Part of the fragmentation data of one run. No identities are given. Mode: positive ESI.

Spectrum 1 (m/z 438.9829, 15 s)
80.947 / 9; 140.901 / 4; 191.036 / 7; 198.863 / 8; 256.819 / 10; 266.846 / 4; 381.026 / 23; 382.020 / 4; 397.005 / 8; 402.895 / 7; 403.008 / 100; 404.008 / 18; 405.015 / 4; 421.013 / 4

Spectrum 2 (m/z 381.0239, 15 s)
80.947 / 25; 82.944 / 13; 164.929 / 19; 196.873 / 10; 198.858 / 16; 199.987 / 38; 203.051 / 100; 206.890 / 13; 208.890 / 12; 256.822 / 19; 274.909 / 14; 323.023 / 9; 337.035 / 28; 381.024 / 64

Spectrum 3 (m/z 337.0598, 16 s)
96.920 / 2; 132.000 / 4; 138.052 / 2; 146.015 / 2; 175.043 / 3; 178.007 / 2; 203.073 / 4; 204.022 / 14; 233.045 / 1; 235.067 / 2; 247.067 / 5; 279.054 / 10; 291.035 / 1; 337.060 / 100

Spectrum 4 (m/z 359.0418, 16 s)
96.921 / 1; 132.001 / 2; 138.050 / 3; 178.060 / 2; 199.992 / 5; 204.021 / 5; 226.001 / 2; 255.031 / 7; 257.048 / 4; 269.046 / 21; 270.048 / 3; 301.035 / 8; 315.045 / 4; 359.042 / 100

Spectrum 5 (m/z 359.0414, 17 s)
134.015 / 4; 134.998 / 2; 199.990 / 4; 200.999 / 2; 204.021 / 3; 255.028 / 7; 257.008 / 2; 261.046 / 2; 269.046 / 16; 297.053 / 2; 301.036 / 7; 315.053 / 4; 341.037 / 2; 359.041 / 100

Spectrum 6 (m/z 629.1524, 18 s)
315.077 / 11; 337.060 / 100; 338.064 / 13; 339.064 / 2; 629.152 / 8

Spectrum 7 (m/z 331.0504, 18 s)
90.975 / 3; 125.101 / 2; 129.002 / 3; 155.011 / 3; 162.046 / 4; 199.060 / 3; 203.046 / 6; 225.053 / 5; 243.063 / 10; 264.960 / 2; 269.046 / 8; 287.052 / 13; 305.064 / 16; 331.051 / 100

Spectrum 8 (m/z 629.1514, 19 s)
203.047 / 2; 204.024 / 3; 315.077 / 17; 337.060 / 100; 338.062 / 12; 339.063 / 4; 629.147 / 7

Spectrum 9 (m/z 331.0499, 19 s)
177.001 / 4; 183.043 / 5; 199.033 / 4; 203.050 / 9; 215.076 / 4; 225.051 / 11; 232.928 / 4; 243.064 / 4; 262.089 / 3; 269.048 / 5; 287.057 / 19; 305.064 / 22; 313.208 / 3; 331.054 / 100

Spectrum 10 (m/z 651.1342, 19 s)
203.048 / 2; 219.016 / 2; 226.002 / 2; 269.047 / 7; 315.017 / 2; 315.078 / 100; 316.081 / 12; 353.032 / 3; 359.042 / 61; 360.047 / 6; 403.005 / 5; 576.904 / 2; 651.137 / 36

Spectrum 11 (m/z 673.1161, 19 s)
203.048 / 5; 204.023 / 7; 315.078 / 54; 316.080 / 6; 337.061 / 64; 338.065 / 6; 339.058 / 5; 359.048 / 5; 381.022 / 36; 403.001 / 6; 418.980 / 11; 454.956 / 8; 576.022 / 6; 673.120 / 100

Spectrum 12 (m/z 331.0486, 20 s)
181.070 / 4; 201.051 / 5; 225.055 / 7; 228.059 / 4; 235.051 / 4; 243.066 / 11; 249.074 / 5; 251.031 / 11; 267.027 / 5; 287.056 / 20; 288.048 / 6; 289.033 / 4; 305.069 / 13; 331.051 / 100

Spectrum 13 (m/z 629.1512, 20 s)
203.052 / 3; 247.069 / 2; 279.053 / 3; 315.075 / 19; 337.060 / 100; 338.063 / 10; 339.063 / 6; 403.009 / 2; 629.156 / 9

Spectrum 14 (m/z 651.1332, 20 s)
133.097 / 3; 219.028 / 3; 269.043 / 8; 299.174 / 3; 301.035 / 3; 314.083 / 3; 315.078 / 100; 316.079 / 10; 317.080 / 4; 337.059 / 6; 359.041 / 80; 360.047 / 11; 361.030 / 3; 651.135 / 36

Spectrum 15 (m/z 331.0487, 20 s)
163.052 / 3; 199.075 / 3; 203.048 / 4; 225.053 / 4; 241.012 / 3; 243.063 / 3; 259.008 / 3; 261.078 / 4; 287.051 / 11; 305.065 / 10; 313.741 / 3; 315.025 / 3; 326.718 / 3; 331.052 / 100

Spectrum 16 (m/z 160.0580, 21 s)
83.022 / 9; 88.036 / 5; 132.063 / 100; 160.059 / 50

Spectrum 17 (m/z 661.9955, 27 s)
203.047 / 11; 236.988 / 9; 282.060 / 8; 315.083 / 13; 375.022 / 9; 376.991 / 10; 463.989 / 9; 520.081 / 10; 541.979 / 12; 594.801 / 12; 622.031 / 19; 659.929 / 10; 659.981 / 100; 661.990 / 12

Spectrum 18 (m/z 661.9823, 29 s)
203.056 / 11; 315.076 / 28; 316.087 / 7; 418.750 / 7; 465.899 / 7; 470.911 / 12; 537.938 / 7; 558.874 / 8; 558.900 / 8; 559.397 / 14; 562.740 / 7; 622.039 / 15; 659.988 / 100; 660.065 / 9

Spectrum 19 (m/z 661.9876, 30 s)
203.048 / 10; 243.086 / 11; 309.976 / 9; 315.079 / 13; 358.983 / 8; 378.962 / 9; 407.942 / 10; 415.832 / 11; 479.892 / 10; 574.806 / 8; 603.007 / 9; 606.884 / 9; 659.987 / 100; 661.994 / 12

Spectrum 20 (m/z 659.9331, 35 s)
233.055 / 79; 293.105 / 74; 315.065 / 53; 334.039 / 97; 361.034 / 76; 389.956 / 59; 458.952 / 100; 482.039 / 79; 516.911 / 53; 585.639 / 59; 590.914 / 88; 609.603 / 100; 656.838 / 71

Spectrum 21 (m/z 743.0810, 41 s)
122.057 / 23; 266.909 / 9; 383.050 / 9; 432.990 / 9; 538.927 / 11; 547.258 / 9; 574.758 / 14; 578.159 / 10; 593.722 / 10; 616.931 / 17; 626.721 / 11; 632.315 / 10; 644.006 / 100; 646.023 / 11

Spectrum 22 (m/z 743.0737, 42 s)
122.056 / 28; 132.983 / 7; 135.002 / 8; 358.325 / 7; 543.943 / 6; 597.127 / 7; 609.935 / 7; 615.723 / 8; 644.011 / 100; 645.018 / 36; 669.885 / 7; 676.772 / 7; 705.968 / 7; 724.946 / 6

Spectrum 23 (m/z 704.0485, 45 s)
80.946 / 7; 83.058 / 4; 366.890 / 3; 529.718 / 2; 642.787 / 3; 643.494 / 3; 644.010 / 100; 645.006 / 15; 646.039 / 3; 647.038 / 3

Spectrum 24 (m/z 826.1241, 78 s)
175.030 / 8; 188.066 / 36; 205.096 / 30; 249.057 / 7; 349.925 / 9; 461.033 / 12; 468.945 / 7; 588.926 / 10; 622.028 / 100; 623.033 / 19; 704.663 / 7; 704.901 / 9; 730.856 / 8; 757.978 / 10

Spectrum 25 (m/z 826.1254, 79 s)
188.071 / 23; 205.097 / 49; 207.104 / 9; 249.046 / 8; 540.003 / 9; 558.020 / 9; 585.925 / 9; 615.035 / 10; 622.031 / 100; 623.043 / 15; 718.949 / 8; 719.882 / 8; 761.812 / 9; 782.270 / 8

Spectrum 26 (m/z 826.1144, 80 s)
175.028 / 7; 188.069 / 33; 205.093 / 32; 207.112 / 9; 209.078 / 6; 249.057 / 5; 376.794 / 7; 393.969 / 7; 576.889 / 5; 611.096 / 5; 622.030 / 100; 623.036 / 17; 643.999 / 5; 710.970 / 6

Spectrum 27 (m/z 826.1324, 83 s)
188.066 / 15; 189.074 / 7; 205.095 / 47; 206.099 / 7; 333.951 / 5; 475.130 / 5; 615.919 / 6; 622.029 / 100; 623.034 / 22; 624.042 / 9; 625.048 / 5; 643.971 / 7; 644.004 / 6; 704.927 / 5

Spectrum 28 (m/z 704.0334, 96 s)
345.951 / 3; 384.835 / 2; 454.829 / 3; 496.940 / 3; 530.746 / 2; 548.830 / 3; 601.995 / 2; 639.928 / 2; 641.010 / 3; 643.012 / 3; 644.011 / 100; 645.009 / 11; 645.027 / 13; 646.022 / 4

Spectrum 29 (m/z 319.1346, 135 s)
211.001 / 10; 211.092 / 10; 232.046 / 10; 261.127 / 7; 290.939 / 5; 319.137 / 100

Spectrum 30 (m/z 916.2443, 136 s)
186.072 / 45; 204.087 / 82; 274.091 / 61; 731.679 / 42; 765.042 / 57; 765.556 / 47; 792.211 / 49; 804.538 / 43; 867.563 / 74; 867.733 / 57; 867.911 / 48; 868.216 / 100; 868.406 / 63; 916.242 / 68

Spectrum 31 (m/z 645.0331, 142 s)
226.948 / 47; 250.900 / 46; 323.015 / 47; 353.210 / 36; 384.858 / 47; 408.973 / 36; 420.892 / 49; 519.841 / 44; 534.824 / 71; 576.053 / 39; 577.823 / 51; 583.825 / 42; 625.109 / 44; 645.036 / 100

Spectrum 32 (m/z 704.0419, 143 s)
232.983 / 4; 414.906 / 5; 489.866 / 6; 498.764 / 4; 540.014 / 9; 558.261 / 5; 590.738 / 5; 609.300 / 6; 640.980 / 5; 644.009 / 100; 645.016 / 20; 646.059 / 5; 648.170 / 6; 696.873 / 14

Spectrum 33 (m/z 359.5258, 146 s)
90.976 / 13; 103.051 / 14; 120.056 / 15; 120.080 / 99; 121.082 / 25; 164.079 / 13; 175.116 / 100; 211.103 / 26; 245.127 / 13; 254.161 / 42; 290.165 / 18; 323.187 / 13; 330.675 / 18; 335.198 / 20

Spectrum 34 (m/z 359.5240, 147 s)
86.060 / 18; 120.080 / 100; 121.078 / 13; 140.092 / 13; 170.115 / 24; 175.118 / 42; 195.106 / 23; 210.123 / 28; 254.163 / 12; 262.155 / 17; 305.158 / 18; 322.188 / 58; 329.665 / 12; 354.191 / 15

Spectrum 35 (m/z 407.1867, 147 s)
86.092 / 5; 112.994 / 6; 134.992 / 5; 148.110 / 7; 187.064 / 8; 271.047 / 4; 284.097 / 9; 288.212 / 5; 318.956 / 8; 331.087 / 9; 349.182 / 13; 403.290 / 4; 405.110 / 4; 407.187 / 100

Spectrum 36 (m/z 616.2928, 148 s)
186.964 / 31; 187.067 / 29; 225.923 / 34; 267.046 / 28; 271.992 / 29; 274.102 / 65; 309.952 / 33; 393.971 / 35; 414.948 / 31; 540.003 / 57; 558.013 / 53; 592.939 / 31; 610.286 / 58; 616.295 / 100

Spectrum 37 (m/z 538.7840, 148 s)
144.089 / 10; 156.007 / 12; 263.063 / 7; 271.029 / 100; 291.934 / 6; 314.985 / 12; 404.939 / 10; 415.836 / 8; 438.198 / 8; 450.988 / 10; 468.122 / 7; 475.330 / 7; 524.634 / 9; 535.956 / 12

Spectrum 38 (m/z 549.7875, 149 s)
93.045 / 6; 110.071 / 28; 169.076 / 7; 262.149 / 5; 296.151 / 8; 324.142 / 18; 438.200 / 6; 453.194 / 6; 468.984 / 6; 481.261 / 5; 486.958 / 5; 488.314 / 6; 496.014 / 7; 549.788 / 100

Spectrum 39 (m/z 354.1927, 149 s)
120.079 / 100; 121.037 / 14; 121.082 / 16; 140.079 / 14; 175.113 / 17; 195.106 / 15; 210.126 / 24; 217.130 / 23; 254.156 / 36; 274.163 / 14; 293.010 / 22; 321.667 / 40; 322.189 / 23; 332.161 / 17

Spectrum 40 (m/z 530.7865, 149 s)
115.085 / 4; 157.108 / 6; 176.062 / 6; 271.038 / 5; 314.991 / 10; 341.676 / 4; 383.062 / 6; 403.232 / 7; 419.241 / 5; 501.262 / 5; 506.277 / 5; 522.282 / 7; 522.789 / 11; 530.788 / 100

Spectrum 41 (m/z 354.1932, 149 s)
120.079 / 100; 121.083 / 13; 157.098 / 15; 175.115 / 26; 190.094 / 24; 195.108 / 15; 209.138 / 17; 210.121 / 34; 217.132 / 23; 254.158 / 26; 305.153 / 13; 321.669 / 15; 322.189 / 42; 348.186 / 39

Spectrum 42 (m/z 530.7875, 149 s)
116.069 / 4; 157.107 / 7; 175.121 / 3; 179.069 / 4; 294.231 / 4; 332.167 / 4; 354.908 / 5; 381.236 / 3; 443.186 / 4; 445.206 / 4; 453.230 / 5; 522.267 / 10; 522.771 / 6; 530.785 / 100

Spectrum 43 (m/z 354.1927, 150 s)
120.080 / 100; 121.081 / 11; 127.087 / 10; 162.112 / 20; 175.116 / 45; 195.110 / 12; 210.121 / 57; 217.130 / 10; 237.136 / 14; 254.155 / 17; 299.161 / 15; 321.670 / 30; 322.184 / 30; 348.189 / 27

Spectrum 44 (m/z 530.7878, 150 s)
157.106 / 6; 167.091 / 4; 175.122 / 5; 209.141 / 8; 305.159 / 4; 322.182 / 6; 359.170 / 6; 380.243 / 4; 410.948 / 4; 453.741 / 5; 466.938 / 5; 467.334 / 5; 522.268 / 6; 530.791 / 100

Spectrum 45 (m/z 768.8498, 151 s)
187.068 / 6; 244.090 / 5; 274.091 / 9; 320.117 / 4; 331.117 / 4; 445.242 / 10; 460.174 / 7; 574.299 / 12; 645.333 / 12; 746.004 / 4; 756.058 / 6; 758.420 / 8; 759.413 / 4; 768.854 / 100

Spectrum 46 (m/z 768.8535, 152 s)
187.068 / 19; 242.080 / 11; 256.089 / 9; 274.093 / 11; 445.249 / 26; 568.179 / 9; 574.292 / 11; 645.326 / 23; 667.304 / 9; 718.861 / 10; 758.402 / 11; 759.420 / 11; 766.730 / 9; 768.846 / 100

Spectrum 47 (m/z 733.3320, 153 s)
119.051 / 10; 136.072 / 17; 182.079 / 22; 239.095 / 18; 242.080 / 15; 296.125 / 18; 497.201 / 10; 645.323 / 27; 675.675 / 14; 699.390 / 12; 712.553 / 10; 715.339 / 18; 731.763 / 13; 733.326 / 100

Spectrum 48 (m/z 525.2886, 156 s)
86.098 / 6; 133.085 / 10; 216.864 / 6; 226.912 / 8; 282.936 / 6; 349.025 / 7; 404.906 / 7; 436.997 / 7; 462.869 / 7; 469.033 / 7; 480.925 / 11; 491.114 / 7; 506.209 / 7; 525.288 / 100

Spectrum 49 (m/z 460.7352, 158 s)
177.081 / 5; 254.157 / 10; 263.139 / 100; 264.138 / 8; 329.658 / 4; 355.192 / 6; 356.955 / 5; 363.212 / 6; 378.199 / 9; 410.416 / 6; 425.140 / 6; 452.234 / 8; 457.906 / 5; 460.739 / 15

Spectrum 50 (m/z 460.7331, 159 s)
120.078 / 35; 217.093 / 9; 263.139 / 100; 264.138 / 15; 320.660 / 12; 329.668 / 8; 350.168 / 13; 355.696 / 8; 365.180 / 8; 369.180 / 10; 378.193 / 18; 424.228 / 13; 451.728 / 25; 460.732 / 43

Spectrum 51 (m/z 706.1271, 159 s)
173.125 / 6; 197.124 / 7; 201.127 / 13; 229.133 / 9; 299.206 / 6; 314.958 / 7; 317.175 / 6; 325.187 / 10; 520.917 / 7; 567.992 / 7; 621.112 / 7; 644.011 / 100; 645.027 / 13; 678.914 / 7

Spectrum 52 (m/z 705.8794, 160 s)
169.130 / 5; 197.121 / 5; 226.153 / 5; 306.694 / 6; 356.204 / 5; 420.731 / 6; 491.267 / 6; 499.134 / 5; 568.669 / 9; 568.993 / 11; 644.010 / 100; 644.981 / 7; 645.030 / 15; 686.424 / 8

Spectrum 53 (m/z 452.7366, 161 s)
185.087 / 8; 209.144 / 20; 210.140 / 8; 218.098 / 10; 254.157 / 9; 263.137 / 100; 264.113 / 12; 264.145 / 8; 310.119 / 9; 313.681 / 9; 350.170 / 10; 365.031 / 9; 444.247 / 9; 452.739 / 15

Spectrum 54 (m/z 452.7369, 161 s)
120.082 / 3; 157.092 / 5; 237.129 / 3; 254.149 / 3; 263.137 / 100; 264.141 / 16; 321.672 / 4; 350.172 / 11; 361.691 / 5; 370.198 / 9; 370.696 / 8; 371.213 / 3; 408.233 / 6; 452.737 / 14

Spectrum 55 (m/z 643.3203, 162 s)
200.978 / 51; 201.119 / 38; 202.091 / 100; 240.080 / 54; 272.122 / 49; 272.163 / 57; 337.192 / 43; 476.172 / 44; 498.969 / 51; 503.020 / 48; 556.302 / 54; 570.986 / 72; 577.631 / 56; 641.030 / 82

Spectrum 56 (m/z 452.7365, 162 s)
185.094 / 6; 189.098 / 4; 209.139 / 4; 263.138 / 100; 264.142 / 13; 321.671 / 9; 347.193 / 7; 350.167 / 12; 361.191 / 16; 370.197 / 10; 370.707 / 5; 408.232 / 8; 443.734 / 5; 452.736 / 16

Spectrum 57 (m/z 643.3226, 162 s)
173.128 / 65; 201.125 / 67; 213.124 / 71; 323.200 / 69; 374.912 / 83; 389.180 / 67; 402.203 / 81; 410.239 / 58; 412.919 / 100; 464.976 / 65; 468.201 / 62; 478.902 / 56; 497.747 / 65; 632.660 / 73

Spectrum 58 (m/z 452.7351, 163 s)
120.079 / 13; 263.137 / 100; 264.145 / 31; 312.952 / 7; 322.174 / 7; 347.694 / 7; 350.170 / 10; 361.197 / 7; 370.194 / 18; 370.696 / 12; 370.714 / 10; 380.237 / 7; 381.242 / 7; 452.733 / 10

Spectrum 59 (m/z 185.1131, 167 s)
127.093 / 6; 138.932 / 5; 163.116 / 23; 166.055 / 7; 185.112 / 100

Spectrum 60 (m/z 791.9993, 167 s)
240.098 / 12; 263.138 / 64; 264.160 / 10; 372.165 / 12; 527.736 / 11; 577.774 / 12; 678.645 / 10; 710.206 / 11; 742.730 / 15; 770.737 / 10; 771.074 / 11; 776.430 / 10; 780.778 / 12; 791.997 / 100

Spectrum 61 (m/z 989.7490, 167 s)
86.095 / 9; 209.093 / 12; 274.138 / 9; 309.154 / 9; 370.199 / 9; 480.993 / 11; 564.277 / 13; 635.904 / 9; 702.818 / 10; 813.362 / 9; 849.454 / 10; 880.599 / 11; 942.850 / 9; 989.749 / 100

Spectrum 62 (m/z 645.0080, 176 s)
120.985 / 65; 281.949 / 71; 319.233 / 53; 383.188 / 58; 412.189 / 60; 466.864 / 51; 472.923 / 67; 473.292 / 55; 484.935 / 100; 494.056 / 49; 503.014 / 56; 523.905 / 49; 540.854 / 93; 586.130 / 55

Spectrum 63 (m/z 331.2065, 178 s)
127.111 / 8; 188.993 / 8; 193.083 / 12; 214.080 / 7; 230.954 / 11; 230.977 / 8; 246.895 / 10; 247.064 / 8; 267.155 / 9; 284.107 / 7; 295.201 / 8; 301.123 / 9; 313.205 / 12; 331.209 / 100

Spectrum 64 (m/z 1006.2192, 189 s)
82.941 / 11; 129.071 / 12; 161.020 / 9; 203.067 / 9; 369.138 / 10; 483.238 / 8; 533.944 / 8; 577.260 / 9; 644.012 / 100; 645.020 / 52; 766.984 / 9; 818.153 / 9; 874.342 / 9; 931.153 / 8

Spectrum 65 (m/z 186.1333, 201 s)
97.049 / 12; 127.092 / 44; 129.097 / 7; 145.104 / 8; 159.006 / 9; 163.113 / 100; 164.057 / 11; 181.123 / 25

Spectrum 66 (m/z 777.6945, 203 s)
132.068 / 12; 223.055 / 11; 244.990 / 12; 246.131 / 14; 323.962 / 14; 474.935 / 13; 506.655 / 11; 604.770 / 10; 641.994 / 16; 645.119 / 13; 718.655 / 10; 731.692 / 100; 732.686 / 22; 777.702 / 53

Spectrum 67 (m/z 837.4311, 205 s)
120.077 / 19; 183.151 / 17; 187.141 / 23; 215.134 / 45; 217.130 / 24; 246.130 / 23; 272.173 / 15; 328.220 / 31; 329.221 / 15; 343.206 / 100; 427.291 / 24; 489.280 / 17; 708.321 / 18; 764.803 / 16

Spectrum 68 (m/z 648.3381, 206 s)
260.995 / 6; 419.826 / 6; 433.304 / 6; 454.278 / 11; 472.300 / 72; 473.303 / 22; 474.311 / 9; 507.296 / 6; 514.318 / 7; 541.883 / 6; 543.038 / 6; 568.053 / 7; 645.021 / 7; 648.342 / 100

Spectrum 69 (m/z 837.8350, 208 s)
187.142 / 23; 203.117 / 20; 215.135 / 26; 257.123 / 28; 277.113 / 28; 328.219 / 49; 329.220 / 18; 343.210 / 100; 344.210 / 28; 376.183 / 18; 427.287 / 28; 496.392 / 20; 721.615 / 27; 837.839 / 17

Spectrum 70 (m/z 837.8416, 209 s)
187.141 / 16; 215.138 / 49; 218.130 / 12; 229.126 / 11; 254.156 / 31; 311.169 / 12; 343.206 / 100; 344.211 / 12; 352.203 / 12; 376.197 / 36; 427.288 / 27; 602.568 / 11; 831.741 / 12; 837.830 / 17

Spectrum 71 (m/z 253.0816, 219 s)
139.069 / 9; 185.097 / 7; 195.136 / 31; 231.098 / 6; 232.000 / 5; 232.052 / 5; 235.142 / 4; 237.142 / 5; 246.052 / 3; 253.079 / 100

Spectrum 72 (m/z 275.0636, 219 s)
90.006 / 2; 95.087 / 2; 106.104 / 1; 129.041 / 1; 186.100 / 2; 198.164 / 1; 227.125 / 1; 249.107 / 1; 255.163 / 1; 256.259 / 1; 262.080 / 1; 275.064 / 100

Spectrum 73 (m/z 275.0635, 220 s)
207.100 / 4; 231.095 / 3; 256.261 / 3; 271.036 / 3; 273.182 / 3; 275.062 / 100

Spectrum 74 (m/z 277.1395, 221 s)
82.945 / 6; 230.934 / 10; 249.147 / 4; 258.264 / 7; 275.206 / 4; 275.276 / 100; 277.137 / 24

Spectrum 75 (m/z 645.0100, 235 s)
178.896 / 69; 197.014 / 55; 250.937 / 55; 362.154 / 47; 412.932 / 57; 422.674 / 49; 431.899 / 47; 462.136 / 49; 514.206 / 51; 516.956 / 55; 544.905 / 71; 578.023 / 49; 583.204 / 47; 645.017 / 100

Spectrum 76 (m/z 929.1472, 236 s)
80.949 / 12; 160.091 / 10; 188.916 / 8; 257.111 / 8; 259.100 / 12; 308.123 / 100; 309.126 / 10; 483.010 / 12; 644.005 / 39; 645.013 / 13; 798.174 / 14; 891.139 / 16; 891.286 / 15; 898.557 / 30

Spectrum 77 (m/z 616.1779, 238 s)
275.911 / 8; 321.818 / 8; 331.952 / 11; 349.949 / 8; 369.206 / 10; 403.319 / 7; 415.044 / 8; 438.734 / 11; 533.021 / 7; 540.007 / 11; 556.922 / 7; 557.158 / 16; 558.058 / 7; 616.182 / 100

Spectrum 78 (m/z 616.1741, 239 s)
80.950 / 9; 229.919 / 8; 287.957 / 8; 292.920 / 8; 315.073 / 9; 333.197 / 8; 475.996 / 11; 499.060 / 9; 541.011 / 9; 554.817 / 8; 557.159 / 13; 558.157 / 14; 614.191 / 21; 616.176 / 100

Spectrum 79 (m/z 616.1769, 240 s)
133.963 / 11; 203.065 / 9; 223.935 / 13; 248.938 / 11; 311.953 / 18; 373.962 / 12; 466.893 / 9; 482.899 / 10; 497.790 / 11; 498.146 / 14; 539.987 / 17; 577.952 / 9; 614.188 / 10; 616.175 / 100

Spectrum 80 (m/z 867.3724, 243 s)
374.843 / 5; 453.166 / 100; 453.319 / 4; 454.175 / 25; 455.141 / 4; 455.171 / 12; 575.148 / 4; 614.746 / 4; 643.983 / 4; 670.257 / 13; 672.174 / 4; 710.153 / 4; 786.840 / 4; 808.679 / 5

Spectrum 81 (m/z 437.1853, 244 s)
254.817 / 4; 258.761 / 2; 292.840 / 3; 326.853 / 3; 346.975 / 3; 348.934 / 3; 355.877 / 5; 375.218 / 3; 399.104 / 3; 431.129 / 2; 435.214 / 2; 437.191 / 100

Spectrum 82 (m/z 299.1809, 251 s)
133.982 / 3; 150.129 / 4; 166.117 / 4; 183.091 / 6; 226.115 / 4; 230.915 / 3; 233.128 / 6; 240.173 / 7; 242.209 / 4; 253.178 / 12; 263.202 / 3; 279.234 / 4; 299.182 / 100

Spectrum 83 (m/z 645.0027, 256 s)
80.947 / 57; 284.922 / 63; 299.099 / 36; 335.223 / 81; 415.396 / 52; 461.211 / 39; 462.888 / 43; 540.801 / 37; 554.013 / 58; 561.033 / 37; 569.020 / 57; 587.237 / 39; 596.719 / 39; 644.997 / 100

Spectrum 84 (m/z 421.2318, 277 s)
82.941 / 8; 146.978 / 15; 203.042 / 9; 221.047 / 9; 307.216 / 11; 321.138 / 9; 323.144 / 17; 329.210 / 8; 341.257 / 8; 363.828 / 10; 364.755 / 9; 401.921 / 9; 419.177 / 37; 421.236 / 100

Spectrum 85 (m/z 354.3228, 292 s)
77.004 / 14; 94.028 / 14; 147.083 / 17; 251.275 / 10; 295.235 / 13; 295.277 / 22; 296.285 / 11; 313.286 / 33; 314.309 / 15; 315.199 / 17; 325.018 / 10; 331.299 / 100; 332.306 / 19; 337.217 / 10

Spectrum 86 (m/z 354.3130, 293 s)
77.005 / 11; 95.015 / 17; 103.057 / 16; 113.074 / 13; 127.091 / 12; 147.084 / 27; 163.112 / 11; 296.267 / 12; 311.984 / 11; 313.287 / 43; 331.299 / 100; 332.299 / 20; 333.311 / 14; 354.316 / 70

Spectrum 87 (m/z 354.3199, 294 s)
115.056 / 9; 123.043 / 13; 129.074 / 9; 150.102 / 9; 193.200 / 9; 245.221 / 9; 295.286 / 11; 313.295 / 34; 314.297 / 20; 319.270 / 12; 331.303 / 100; 332.307 / 17; 351.318 / 9; 354.316 / 23

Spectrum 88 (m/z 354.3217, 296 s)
80.947 / 9; 127.091 / 9; 129.072 / 8; 131.089 / 36; 135.114 / 8; 245.229 / 9; 285.250 / 8; 289.244 / 8; 295.277 / 23; 313.289 / 43; 321.239 / 9; 331.302 / 100; 332.299 / 11; 333.304 / 8

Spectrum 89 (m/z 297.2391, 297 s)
123.117 / 15; 151.106 / 11; 163.144 / 9; 167.183 / 10; 175.146 / 10; 225.144 / 6; 253.253 / 9; 263.237 / 7; 281.156 / 14; 281.245 / 11; 297.239 / 100

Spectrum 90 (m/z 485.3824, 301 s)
121.100 / 55; 161.129 / 55; 171.113 / 56; 209.194 / 55; 260.215 / 58; 313.210 / 58; 370.208 / 58; 375.267 / 68; 404.369 / 55; 465.351 / 55; 467.364 / 66; 482.368 / 100; 483.226 / 61; 483.363 / 76

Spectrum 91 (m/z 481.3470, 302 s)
81.068 / 7; 199.945 / 6; 203.171 / 7; 261.154 / 8; 280.198 / 6; 339.251 / 7; 365.019 / 10; 386.201 / 6; 398.265 / 7; 423.354 / 7; 445.331 / 6; 467.369 / 13; 479.358 / 13; 481.348 / 100

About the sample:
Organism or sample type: Homo sapiens
Instrument: maXis
Dataset: DrugMetabolism
Accession: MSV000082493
